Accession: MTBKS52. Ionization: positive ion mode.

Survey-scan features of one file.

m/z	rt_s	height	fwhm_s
825.163	266	1.8e1	4
809.199	266	8.3e1	6
219.102	266	6.1e1	3
559.059	266	3.1e1	3
663.132	266	2.9e1	4
918.369	266	2.1e1	5
302.211	266	1.7e1	3
518.215	267	3.8e1	5
804.431	267	3.6e1	3
177.056	267	1.9e1	6
570.129	268	3.6e1	3
359.171	268	2.9e1	2
612.164	268	2.8e1	6
579.170	268	7.9e1	8
249.115	268	5.6e1	4
918.391	268	2.2e1	5
594.165	268	2.1e1	3
209.085	268	1.9e1	4
736.746	269	6.5e1	4
605.216	269	3.4e1	3
536.232	269	7.6e1	5
235.183	269	2.0e1	3
593.152	270	7.9e1	7
496.222	270	7.1e1	3
419.168	270	1.7e1	6
374.231	271	6.8e1	3
514.904	271	5.1e1	3
515.571	271	2.8e1	3
537.233	271	2.8e1	6
682.142	271	8.0e1	3
597.181	271	4.5e1	6
339.080	271	2.1e1	3
699.135	271	1.9e1	3
716.159	272	3.0e1	3
147.050	272	2.1e1	4
423.126	273	5.6e1	3
111.984	273	2.3e1	10
496.222	274	6.9e1	3
771.701	274	5.3e1	3
415.105	274	2.9e1	3
962.297	274	2.8e1	2
756.321	276	3.4e1	3
143.119	276	2.2e1	3
128.953	276	4.7e1	22
154.989	276	1.7e1	6
462.270	277	3.5e1	3
111.018	277	3.3e1	4
581.155	277	8.6e1	2
363.144	277	3.9e1	3
130.969	278	5.2e1	15
356.226	278	3.5e1	3
163.135	278	3.3e1	3
186.961	278	3.1e1	21
223.136	278	2.4e1	3
767.156	278	2.0e1	4
559.174	279	6.6e1	3
193.088	279	2.9e1	3
409.116	279	2.3e1	3
612.178	279	2.1e1	6
521.198	280	4.7e1	3
779.178	280	2.9e1	3
810.120	280	2.0e1	4
623.170	280	1.7e1	3
625.181	281	6.8e1	9
148.051	281	4.7e1	3
280.061	281	1.8e1	2
545.204	282	7.3e1	3
578.163	282	3.3e1	18
851.265	282	3.1e1	3
546.195	282	2.5e1	3
589.188	282	4.6e1	3
557.169	283	7.5e1	3
316.043	283	2.5e1	5
756.326	284	3.2e1	6
340.083	284	3.7e1	6
656.195	285	3.9e1	4
575.189	285	1.9e1	3
344.255	286	7.7e1	2
322.071	286	4.5e1	3
343.118	287	2.0e1	3
788.226	287	2.5e1	4
373.132	287	1.8e1	4
578.161	288	3.3e1	7
552.313	288	2.2e1	3
411.202	288	2.0e1	5
596.166	289	4.8e1	6
765.398	289	2.3e1	4
933.284	290	2.1e1	4
854.143	291	8.0e1	3
805.756	291	5.2e1	3
624.285	291	4.8e1	5
678.097	291	4.6e1	4
815.201	291	3.9e1	4
1626.362	291	3.1e1	3
417.177	291	2.4e1	2
177.055	291	8.7e1	5
801.878	291	4.1e1	3
1656.379	291	3.5e1	2
1572.453	292	7.5e1	3
763.191	292	7.2e1	4
799.182	292	4.4e1	4
812.679	292	4.1e1	3
828.171	292	3.7e1	3
195.068	292	2.5e1	3
834.218	292	1.6e1	4
1263.356	292	6.2e1	3
1511.414	292	4.8e1	3
1566.377	292	2.4e1	3
1564.386	293	5.2e1	4
413.065	293	3.6e1	3
809.165	293	3.3e1	3
770.211	293	6.8e1	4
826.136	293	5.8e1	3
914.135	293	2.7e1	4
786.206	293	2.7e1	3
729.353	293	2.7e1	4
649.094	294	2.6e1	5
625.175	295	5.9e1	5
463.123	295	4.8e1	5
946.295	295	2.4e1	3
607.188	295	2.3e1	5
626.298	295	3.8e1	3
852.282	295	2.7e1	4
301.074	296	9.0e1	3
851.265	296	6.4e1	3
366.209	296	3.1e1	3
207.067	297	7.7e1	3
717.208	297	7.5e1	3
433.080	297	4.5e1	3
225.078	297	2.4e1	2
578.172	297	4.0e1	7
355.119	298	8.8e1	3
579.177	298	8.7e1	2
581.157	298	6.6e1	3
568.164	298	2.6e1	4
182.192	298	7.6e1	3
624.281	298	6.7e1	6
393.211	298	1.8e1	3
495.141	299	4.8e1	5
596.174	299	3.5e1	2
976.314	299	3.2e1	3
742.202	299	2.0e1	5
141.961	300	3.9e1	31
336.196	300	2.0e1	3
169.979	300	1.6e1	8
186.961	301	3.4e1	4
625.291	301	3.0e1	5
610.272	301	1.8e1	4
819.387	301	2.3e1	3
661.179	302	5.6e1	3
189.092	302	4.0e1	3
734.144	302	3.1e1	4
565.152	302	2.4e1	7
739.122	302	2.3e1	3
738.100	302	3.8e1	3
534.217	302	3.4e1	4
493.137	303	5.6e1	3
331.081	303	5.5e1	2
559.176	304	3.4e1	3
543.183	304	2.5e1	4
596.288	304	4.3e1	6
596.176	304	2.4e1	7
110.019	305	1.6e1	9
401.153	306	4.0e1	3
478.118	306	3.6e1	2
145.052	306	2.3e1	3
307.101	307	5.4e1	3
141.963	307	3.8e1	5
163.060	307	3.2e1	3
463.164	307	3.2e1	3
628.184	307	2.3e1	3
378.238	307	1.8e1	3
838.409	307	6.0e1	3
552.264	308	7.5e1	4
177.057	308	1.7e1	6
393.207	309	5.3e1	3
588.326	310	6.9e1	4
793.202	310	3.8e1	4
112.014	310	1.8e1	10
799.183	311	4.2e1	3
186.959	311	4.9e1	8
775.238	311	2.3e1	6
115.968	311	1.8e1	8
169.984	311	1.6e1	5
433.120	312	5.7e1	3
141.958	312	2.7e1	4
520.197	312	4.8e1	2
655.200	313	5.5e1	5
315.234	313	4.6e1	2
543.172	313	2.9e1	4
449.113	313	2.4e1	3
297.220	313	3.1e1	4
541.172	313	2.1e1	3
786.223	313	1.8e1	6
358.142	313	1.8e1	4
191.147	314	4.6e1	2
416.265	314	1.9e1	3
263.977	314	3.2e1	4
463.119	314	2.9e1	5
778.269	315	2.8e1	3
186.962	315	3.2e1	3
892.186	315	2.2e1	3
112.018	316	1.8e1	5
149.031	316	4.3e1	2
857.202	316	2.3e1	4
1040.198	318	6.2e1	4
592.063	318	5.6e1	3
1533.327	318	3.9e1	3
588.080	318	9.0e1	5
311.148	318	2.6e1	3
757.198	319	8.9e1	4
829.188	319	7.6e1	6
525.129	319	5.5e1	4
689.208	319	2.9e1	3
509.134	319	2.1e1	5
956.253	319	5.9e1	2
636.056	319	1.9e1	2
999.248	320	4.7e1	2
508.125	320	5.0e1	3
846.231	320	3.6e1	3
211.096	320	2.2e1	3
111.983	321	2.0e1	5
191.147	321	8.8e1	3
133.103	321	6.0e1	3
993.288	321	3.4e1	4
284.073	322	2.3e1	2
838.241	323	1.9e1	4
522.242	324	2.0e1	4
141.959	324	3.3e1	5
110.018	324	1.8e1	5
169.980	325	1.7e1	10
867.264	325	2.2e1	2
520.234	326	8.8e1	9
115.967	326	1.9e1	8
775.213	326	2.0e1	4
465.230	327	1.7e1	3
111.019	327	4.8e1	37
141.963	328	4.1e1	27
392.253	329	4.1e1	4
169.983	329	1.8e1	13
509.146	329	5.0e1	3
111.985	329	2.5e1	7
845.223	330	2.3e1	3
154.990	330	1.7e1	5
830.227	331	3.0e1	3
771.224	331	6.2e1	4
963.281	331	4.5e1	3
177.060	331	2.3e1	2
711.197	332	8.1e1	3
495.150	332	7.3e1	3
514.149	332	5.6e1	2
714.213	332	4.2e1	5
718.218	332	3.1e1	3
772.219	332	2.7e1	5
641.190	332	2.4e1	3
1495.452	332	2.4e1	2
672.204	332	4.5e1	2
764.194	332	3.5e1	2
491.123	333	5.8e1	4
761.227	333	6.2e1	4
793.202	334	2.8e1	2
835.265	334	7.3e1	2
715.194	334	5.5e1	4
597.167	334	3.9e1	3
592.212	334	3.7e1	3
595.301	335	6.2e1	3
433.234	335	4.5e1	3
635.289	335	4.1e1	3
271.194	335	3.6e1	3
112.018	335	2.3e1	21
171.998	335	1.9e1	4
115.967	336	1.7e1	5
801.255	336	6.2e1	2
431.165	337	3.0e1	4
741.230	337	4.7e1	5
401.157	338	1.9e1	3
599.307	339	8.4e1	5
249.113	339	2.2e1	3
772.260	340	4.6e1	4
429.121	340	4.4e1	3
419.147	340	2.5e1	5
743.251	341	4.3e1	7
823.210	341	2.0e1	3
589.159	341	3.2e1	4
437.160	341	2.9e1	3
859.188	342	2.1e1	4
659.167	342	5.4e1	3
128.953	342	5.0e1	28
111.986	342	1.9e1	10
711.192	343	8.6e1	3
741.213	343	3.5e1	6
494.139	343	2.9e1	5
154.994	343	2.3e1	10
765.238	343	2.0e1	3
580.149	344	3.1e1	4
115.968	345	2.2e1	3
461.201	346	5.6e1	3
331.085	347	7.0e1	4
330.074	347	2.9e1	3
925.306	348	7.2e1	3
271.192	348	4.8e1	2
1577.328	348	2.9e1	4
1432.782	348	2.5e1	4
666.218	349	3.7e1	4
771.235	349	2.5e1	4
111.986	349	2.4e1	16
719.218	350	6.4e1	4
761.232	350	2.8e1	3
154.992	350	2.4e1	5
169.978	350	1.8e1	7
831.201	351	4.7e1	3
177.053	351	2.6e1	3
113.965	351	6.7e1	72
141.961	351	4.8e1	9
139.041	354	6.8e1	3
171.153	354	2.2e1	3
329.984	354	7.4e1	3
775.215	354	6.5e1	3
831.243	355	5.9e1	4
515.255	355	5.3e1	3
831.225	355	5.4e1	4
689.208	355	5.2e1	6
358.143	356	3.9e1	3
1464.385	357	6.0e1	4
186.959	357	5.2e1	17
141.963	357	3.4e1	11
717.215	357	3.2e1	4
331.085	358	1.8e1	5
687.197	358	6.3e1	2
801.229	358	3.0e1	5
745.202	358	2.0e1	4
169.981	359	1.6e1	5
115.966	359	1.8e1	12
685.181	360	2.7e1	4
422.231	362	4.9e1	3
631.163	362	5.3e1	3
469.111	363	6.3e1	3
721.186	363	2.5e1	3
777.188	363	1.7e1	3
154.989	365	2.1e1	11
527.155	365	5.0e1	4
671.201	366	5.5e1	4
353.088	366	3.4e1	7
493.141	366	1.9e1	5
589.191	367	2.2e1	3
673.195	367	1.6e1	3
711.197	367	3.7e1	7
154.996	367	2.1e1	7
629.135	368	8.8e1	3
817.233	368	4.1e1	4
630.130	368	3.1e1	4
111.981	368	2.1e1	5
141.963	369	3.9e1	8
865.270	369	2.3e1	3
154.991	370	1.8e1	5
169.980	370	1.7e1	9
659.200	373	3.4e1	3
111.985	373	2.3e1	9
796.280	373	1.9e1	5
331.083	374	1.7e1	4
801.229	374	6.6e1	4
643.169	374	3.5e1	4
761.241	374	2.1e1	4
171.999	374	1.7e1	7
186.959	375	4.1e1	8
559.183	375	1.8e1	5
154.992	376	1.8e1	7
171.992	377	1.8e1	3
415.174	379	3.3e1	3
807.347	379	3.3e1	4
433.139	379	2.7e1	4
161.136	380	5.3e1	4
301.254	380	7.3e1	3
257.231	380	5.3e1	3
643.374	380	3.8e1	3
283.245	380	2.9e1	3
457.117	382	4.5e1	3
112.016	382	3.0e1	51
442.270	382	2.2e1	3
478.157	383	2.7e1	3
759.230	384	3.0e1	4
656.104	384	1.9e1	4
965.303	384	8.3e1	4
824.306	384	6.9e1	4
879.172	384	5.1e1	3
811.288	384	4.1e1	2
765.266	384	4.1e1	3
1336.408	384	3.8e1	3
808.698	384	3.4e1	3
574.174	384	3.3e1	3
272.109	384	2.5e1	4
418.582	384	2.0e1	4
409.092	384	2.0e1	4
1574.515	385	7.7e1	3
255.214	385	7.0e1	3
832.156	385	6.6e1	3
833.170	385	6.2e1	3
1196.318	385	5.8e1	2
743.230	385	5.4e1	5
177.058	385	5.1e1	5
